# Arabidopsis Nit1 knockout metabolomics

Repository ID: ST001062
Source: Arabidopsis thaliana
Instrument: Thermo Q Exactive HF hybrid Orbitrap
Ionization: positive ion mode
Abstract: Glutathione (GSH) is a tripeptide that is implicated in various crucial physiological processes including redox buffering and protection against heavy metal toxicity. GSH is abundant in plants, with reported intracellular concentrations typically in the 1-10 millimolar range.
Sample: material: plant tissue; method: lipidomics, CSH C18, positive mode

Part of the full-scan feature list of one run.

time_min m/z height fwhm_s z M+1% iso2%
4.80 324.217 3.7e6 10 1 19 -
4.80 150.027 1.8e6 19 1 10 -
4.80 236.168 1.6e6 12 1 13 -
4.80 909.539 1.4e6 3 1 70 34
4.80 887.571 7.2e5 3 1 52 -
4.81 773.519 2.5e6 3 1 44 10
4.81 366.264 1.3e6 11 1 24 -
4.81 603.535 1.2e6 2 1 37 -
4.81 769.568 1.2e6 3 - - -
4.81 892.608 1.2e6 2 1 44 21
4.81 395.368 1.1e6 4 1 31 -
4.81 695.464 1.1e6 3 1 32 13
4.81 300.145 1.0e6 12 - - -
4.81 436.343 9.6e5 10 1 30 -
4.81 880.593 9.5e5 3 1 57 -
4.81 478.390 8.7e5 7 1 27 -
4.81 673.482 7.9e5 3 1 38 -
4.81 603.501 7.6e5 3 - - -
4.81 689.497 5.6e5 8 - - -
4.82 905.508 3.7e6 3 1 69 38
4.82 722.556 2.8e6 3 1 41 11
4.82 864.588 2.8e6 3 1 61 23
4.82 883.539 8.6e5 4 1 65 -
4.82 761.518 5.8e5 6 - - -
4.83 724.490 7.0e5 3 1 36 -
4.83 754.537 1.5e6 6 1 45 -
4.83 301.141 1.3e6 9 - - -
4.83 187.062 8.4e5 12 - - -
4.84 183.135 5.7e5 7 - - -
4.85 749.518 1.1e6 4 1 46 -
4.86 723.519 5.2e6 3 1 44 12
4.86 745.501 4.2e6 3 1 39 12
4.86 908.632 2.7e6 3 1 58 16
4.86 913.588 2.5e6 3 1 56 15
4.86 792.555 2.3e6 3 1 47 -
4.86 429.373 1.0e6 12 - - -
4.86 192.639 9.0e5 3 - - -
4.86 944.647 6.0e5 3 1 69 -
4.86 350.255 6.0e5 12 - - -
4.86 192.645 5.9e5 3 - - -
4.86 766.539 3.3e6 3 1 54 -
4.86 613.267 2.8e6 3 1 37 -
4.86 748.612 1.5e6 7 - - -
4.86 696.618 5.8e5 5 1 37 -
4.88 425.802 2.3e6 4 2 50 -
4.89 891.564 2.5e6 5 1 68 21
4.89 604.495 2.0e6 3 1 28 -
4.89 416.365 1.1e6 3 1 32 -
4.89 695.614 9.7e5 6 - - -
4.89 869.544 8.1e5 3 1 72 32
4.89 800.656 6.9e5 6 1 63 16
4.89 159.011 6.2e5 12 - - -
4.89 880.593 3.8e6 3 1 56 14
4.89 885.549 1.1e6 3 1 57 -
4.89 200.074 7.0e5 11 - - -
4.90 603.536 4.7e6 3 1 48 12
4.90 863.566 1.9e6 3 1 51 17
4.90 214.102 1.2e6 10 - - -
4.90 214.080 1.2e6 10 - - -
4.90 216.095 1.0e6 12 - - -
4.90 281.165 6.4e5 11 - - -
4.90 160.023 6.2e5 12 - - -
4.90 791.529 1.9e6 3 1 40 -
4.90 765.619 1.2e6 3 1 59 21
4.91 771.516 5.0e6 2 1 42 11
4.91 747.609 2.5e6 7 - - -
4.91 808.550 2.0e6 5 1 54 -
4.91 794.592 1.9e6 2 1 53 -
4.91 728.525 1.6e6 5 - - -
4.91 816.652 1.5e6 8 1 53 -
4.91 784.549 1.2e6 4 1 35 -
4.91 972.664 8.2e5 3 1 58 -
4.91 775.535 8.2e5 3 1 50 -
4.91 977.619 6.7e5 3 - - -
4.91 445.368 6.1e5 2 1 28 -
4.91 160.076 5.5e5 2 - - -
4.92 808.594 3.1e6 3 1 57 22
4.92 214.099 1.2e6 10 - - -
4.92 813.550 7.7e5 2 1 71 -
4.92 219.048 6.6e5 11 - - -
4.92 392.779 6.1e5 5 2 39 -
4.93 404.779 2.6e6 4 2 45 -
4.93 214.078 1.3e6 19 - - -
4.93 744.564 3.7e6 3 1 45 12
4.93 903.565 1.6e6 3 1 42 -
4.93 572.526 1.0e6 3 1 34 -
4.94 563.504 2.0e6 2 1 34 -
4.95 752.547 1.6e6 2 1 36 -
4.95 770.062 1.2e6 3 - - -
4.97 758.202 1.9e6 4 - - -
4.97 758.966 1.5e6 4 - - -
4.97 311.259 1.3e6 4 - - -
4.97 752.879 1.2e6 4 - - -
4.98 184.074 3.8e6 5 - - -
4.98 125.000 1.1e6 4 - - -
4.98 758.188 2.1e6 3 - - -
4.98 304.209 1.9e6 4 - - -
5.00 233.658 2.2e6 3 - - -
5.00 594.517 1.6e6 3 - - -
5.00 747.608 1.5e6 4 - - -
5.00 233.665 1.4e6 4 - - -
5.00 756.556 1.4e6 1 - - -
5.00 233.909 1.2e6 3 - - -
5.00 263.237 1.1e6 3 - - -
5.00 233.916 9.3e5 2 - - -
5.00 613.484 9.0e5 3 - - -
5.01 411.363 6.0e5 2 - - -
5.02 800.656 1.2e6 4 - - -
5.02 900.634 1.1e6 3 - - -
5.02 765.619 8.4e5 3 - - -
5.02 748.612 7.3e5 2 - - -
5.02 766.621 6.8e5 2 - - -
5.03 536.166 3.3e6 3 - - -
5.03 923.519 1.7e6 3 1 83 -
5.03 404.778 1.3e6 3 - - -
5.03 261.222 8.4e5 3 - - -
5.03 939.515 5.9e5 3 - - -
5.04 806.568 5.6e6 4 1 50 -
5.04 573.488 5.3e6 4 1 45 -
5.04 808.548 4.7e6 3 1 58 17
5.04 196.149 4.0e6 4 - - -
5.04 196.394 3.0e6 4 - - -
5.04 192.641 2.6e6 3 - - -
5.04 537.166 2.0e6 3 - - -
5.04 196.400 2.0e6 4 - - -
5.04 785.503 2.0e6 2 - - -
5.04 192.647 1.6e6 3 - - -
5.04 538.164 1.4e6 4 - - -
5.04 383.368 1.3e6 2 - - -
5.04 192.892 1.3e6 3 - - -
5.04 192.898 7.8e5 3 - - -
5.04 801.660 6.5e5 2 - - -
5.04 692.515 6.0e5 3 - - -
5.05 753.553 1.5e6 3 - - -
5.05 608.526 8.8e5 2 - - -
5.05 720.555 8.8e5 3 1 27 -
5.05 754.539 2.0e6 4 1 41 -
5.05 601.518 7.6e5 4 - - -
5.05 792.512 6.6e5 2 - - -
5.05 620.530 5.7e5 2 - - -
5.06 799.605 5.0e6 4 1 18 -
5.06 909.539 3.4e6 4 - - -
5.06 444.421 9.1e5 3 - - -
5.06 199.396 8.0e5 4 - - -
5.08 925.533 5.7e6 3 1 69 37
5.08 599.504 3.0e6 4 1 46 -
5.08 903.565 2.7e6 2 1 58 -
5.08 910.542 2.6e6 4 1 53 19
5.08 615.246 1.7e6 2 1 44 -
5.08 199.145 1.5e6 4 - - -
5.08 792.576 1.5e6 3 1 44 26
5.08 603.536 1.3e6 2 1 54 -
5.08 823.605 1.1e6 3 - - -
5.08 199.151 9.6e5 4 - - -
5.08 840.614 7.9e5 4 - - -
5.08 657.293 7.4e5 2 1 50 -
5.08 187.062 7.4e5 4 - - -
5.08 779.568 6.7e5 4 - - -
5.09 824.627 3.8e6 2 1 54 13
5.09 324.217 3.2e6 6 1 24 -
5.09 965.619 2.4e6 4 1 60 16
5.09 812.587 2.3e6 1 1 43 15
5.09 339.290 1.8e6 3 1 29 -
5.09 236.168 1.7e6 6 - - -
5.09 366.265 1.5e6 4 1 21 -
5.09 817.523 1.3e6 3 1 53 26
5.09 436.343 1.1e6 2 1 23 -
5.09 905.507 9.7e5 2 1 86 -
5.09 156.113 9.7e5 6 - - -
5.09 301.141 9.3e5 2 - - -
5.09 395.368 9.0e5 2 1 38 -
5.09 907.519 8.7e5 2 1 80 -
5.09 712.493 7.1e5 3 - - -
5.09 688.492 6.7e5 5 1 53 -
5.09 478.390 6.2e5 3 - - -
5.09 350.255 6.1e5 8 - - -
5.09 757.558 5.9e5 6 - - -
5.10 509.505 1.1e6 3 1 40 -
5.10 872.641 8.7e5 4 1 60 -
5.10 281.165 6.5e5 4 - - -
5.11 738.506 4.4e6 4 1 46 -
5.11 586.439 6.4e5 3 1 60 -
5.12 429.373 8.8e5 4 1 45 -
5.12 924.270 8.8e5 3 1 76 83
5.13 179.133 4.6e6 3 - - -
5.13 179.378 3.2e6 3 - - -
5.13 179.383 2.0e6 3 - - -
5.13 179.629 6.9e5 3 - - -
5.13 740.513 6.8e5 3 - - -
5.13 716.175 6.7e5 4 - - -
5.13 711.284 6.2e5 2 - - -
5.13 721.822 6.2e5 2 - - -
5.13 803.629 5.9e5 3 - - -
5.13 214.102 1.4e6 4 - - -
5.14 730.540 3.6e6 3 1 50 -
5.14 827.599 8.4e5 4 - - -
5.14 209.081 6.5e5 5 - - -
5.14 215.088 5.7e5 3 - - -
5.15 923.518 5.4e6 4 1 72 40
5.15 554.515 2.1e6 3 1 49 -
